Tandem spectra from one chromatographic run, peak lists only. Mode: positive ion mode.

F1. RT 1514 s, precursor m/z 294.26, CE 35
mass/charge|RelativeIntensity
172.96|2
249.05|100
250.11|8

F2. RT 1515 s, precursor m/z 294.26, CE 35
mass/charge|RelativeIntensity
173.06|3
249.01|100
250.08|9

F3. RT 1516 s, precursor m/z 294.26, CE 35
mass/charge|RelativeIntensity
173.11|2
249.07|100
250.12|8

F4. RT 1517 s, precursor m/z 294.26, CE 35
mass/charge|RelativeIntensity
173.03|3
249.01|100
250.05|9

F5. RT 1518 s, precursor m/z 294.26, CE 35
mass/charge|RelativeIntensity
173.07|3
249.04|100
250.03|11

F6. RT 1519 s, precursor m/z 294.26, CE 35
mass/charge|RelativeIntensity
173.14|2
249.05|100
250.04|10

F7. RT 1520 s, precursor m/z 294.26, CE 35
mass/charge|RelativeIntensity
173.03|3
249.10|100
250.04|9

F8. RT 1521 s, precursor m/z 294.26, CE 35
mass/charge|RelativeIntensity
173.08|3
249.07|100
250.06|12

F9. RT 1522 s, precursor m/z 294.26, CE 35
mass/charge|RelativeIntensity
173.10|2
249.01|100
250.12|11

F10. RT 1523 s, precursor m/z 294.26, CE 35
mass/charge|RelativeIntensity
173.10|2
249.05|100
250.15|10

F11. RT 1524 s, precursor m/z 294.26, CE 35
mass/charge|RelativeIntensity
173.04|2
249.06|100
250.15|11

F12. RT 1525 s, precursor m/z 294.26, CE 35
mass/charge|RelativeIntensity
173.05|2
249.00|100
250.12|9

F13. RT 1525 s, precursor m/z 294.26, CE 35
mass/charge|RelativeIntensity
172.98|2
249.04|100
250.05|9

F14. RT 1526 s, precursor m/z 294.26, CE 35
mass/charge|RelativeIntensity
172.97|2
249.11|100
250.14|9

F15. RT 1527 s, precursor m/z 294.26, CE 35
mass/charge|RelativeIntensity
173.17|2
249.06|100
250.02|10

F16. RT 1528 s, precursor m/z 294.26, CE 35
mass/charge|RelativeIntensity
173.11|2
249.05|100
250.07|10

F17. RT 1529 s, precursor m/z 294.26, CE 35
mass/charge|RelativeIntensity
172.99|2
249.01|100
250.13|9

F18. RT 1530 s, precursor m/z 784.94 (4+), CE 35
mass/charge|RelativeIntensity
565.23|6
568.19|16
625.31|6
665.57|7
721.95|7
724.25|6
754.20|10
837.70|18
838.71|8
847.25|100
848.15|30
850.85|8
856.63|66
857.33|66
894.47|43
895.22|7
903.80|15
904.79|7
931.98|19
932.75|8
965.29|48
966.12|11
977.29|53
978.20|11
1012.81|25
1013.76|8
1182.52|7
1329.60|9

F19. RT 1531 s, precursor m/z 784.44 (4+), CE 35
mass/charge|RelativeIntensity
455.25|6
565.61|7
568.22|14
591.70|6
665.26|8
754.09|7
837.63|15
838.49|9
847.22|81
848.01|24
848.78|7
856.45|39
857.12|100
894.62|37
903.54|9
904.20|13
931.97|17
932.75|14
964.79|11
965.45|29
966.24|8
977.15|40
978.01|13
978.77|6
1012.45|8
1013.28|15
1014.14|6
1182.47|7

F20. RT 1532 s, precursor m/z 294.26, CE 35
mass/charge|RelativeIntensity
173.03|3
249.00|100
250.00|9

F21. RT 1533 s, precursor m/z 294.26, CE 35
mass/charge|RelativeIntensity
173.12|2
249.06|100
250.12|9

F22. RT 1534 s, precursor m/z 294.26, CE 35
mass/charge|RelativeIntensity
173.10|2
249.03|100
250.11|11

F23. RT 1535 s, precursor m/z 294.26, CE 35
mass/charge|RelativeIntensity
173.12|3
249.02|100
250.06|8

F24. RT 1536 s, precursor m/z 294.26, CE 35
mass/charge|RelativeIntensity
173.18|2
249.07|100
250.14|10

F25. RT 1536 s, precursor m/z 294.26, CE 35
mass/charge|RelativeIntensity
173.12|3
249.08|100
250.06|10

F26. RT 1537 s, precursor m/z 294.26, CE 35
mass/charge|RelativeIntensity
173.01|2
249.05|100
250.18|8

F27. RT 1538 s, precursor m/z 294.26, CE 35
mass/charge|RelativeIntensity
173.06|3
249.01|100
250.14|10

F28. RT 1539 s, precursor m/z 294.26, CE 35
mass/charge|RelativeIntensity
172.88|2
249.02|100
250.12|8

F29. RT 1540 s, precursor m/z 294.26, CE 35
mass/charge|RelativeIntensity
173.11|2
249.05|100
250.20|8

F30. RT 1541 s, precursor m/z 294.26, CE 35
mass/charge|RelativeIntensity
173.03|2
249.07|100
250.08|10

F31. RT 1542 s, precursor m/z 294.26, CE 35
mass/charge|RelativeIntensity
172.98|2
249.03|100
250.09|9

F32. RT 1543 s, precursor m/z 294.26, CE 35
mass/charge|RelativeIntensity
173.07|3
249.01|100
250.10|11

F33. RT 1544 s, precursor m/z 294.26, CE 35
mass/charge|RelativeIntensity
173.04|2
249.09|100
250.13|10

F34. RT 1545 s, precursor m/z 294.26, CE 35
mass/charge|RelativeIntensity
173.04|2
249.06|100
250.19|8

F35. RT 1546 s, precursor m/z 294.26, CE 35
mass/charge|RelativeIntensity
173.15|2
249.08|100
250.17|10

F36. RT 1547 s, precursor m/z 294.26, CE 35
mass/charge|RelativeIntensity
173.05|2
249.07|100
250.17|10

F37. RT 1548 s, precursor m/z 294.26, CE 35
mass/charge|RelativeIntensity
173.13|2
249.05|100
250.08|9

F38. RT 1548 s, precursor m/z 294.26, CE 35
mass/charge|RelativeIntensity
173.00|2
249.03|100
250.11|10

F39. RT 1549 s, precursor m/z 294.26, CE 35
mass/charge|RelativeIntensity
173.13|2
249.05|100
250.11|10

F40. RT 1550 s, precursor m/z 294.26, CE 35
mass/charge|RelativeIntensity
173.04|3
249.03|100
250.13|10

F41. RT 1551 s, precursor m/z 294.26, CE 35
mass/charge|RelativeIntensity
173.10|2
249.01|100
250.12|11

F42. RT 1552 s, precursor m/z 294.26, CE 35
mass/charge|RelativeIntensity
172.99|2
249.06|100
250.14|11

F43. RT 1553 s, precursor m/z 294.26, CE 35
mass/charge|RelativeIntensity
173.08|3
249.02|100
250.01|11

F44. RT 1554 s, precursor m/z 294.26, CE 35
mass/charge|RelativeIntensity
173.24|2
249.07|100
250.13|8

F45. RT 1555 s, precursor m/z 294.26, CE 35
mass/charge|RelativeIntensity
173.03|2
249.07|100
250.05|9

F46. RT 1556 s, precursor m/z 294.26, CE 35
mass/charge|RelativeIntensity
173.03|3
249.03|100
250.15|12

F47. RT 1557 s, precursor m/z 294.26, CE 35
mass/charge|RelativeIntensity
172.95|2
249.06|100
250.16|9

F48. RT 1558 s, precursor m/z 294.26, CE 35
mass/charge|RelativeIntensity
172.99|3
249.01|100
250.05|11

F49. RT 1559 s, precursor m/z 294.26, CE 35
mass/charge|RelativeIntensity
173.07|2
249.00|100
250.07|11

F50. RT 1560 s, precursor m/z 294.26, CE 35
mass/charge|RelativeIntensity
173.01|2
249.02|100
250.08|12

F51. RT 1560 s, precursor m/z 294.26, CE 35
mass/charge|RelativeIntensity
173.00|2
249.02|100
250.12|10

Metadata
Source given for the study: Arabidopsis thaliana
MS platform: LTQ-FT (Thermo Fisher Scientific)
This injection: organism: Arabidopsis thaliana; ecotype: T87; tissue: culture cell
Dataset: Arabidopsis thaliana T87 culture cell metabolite analysis
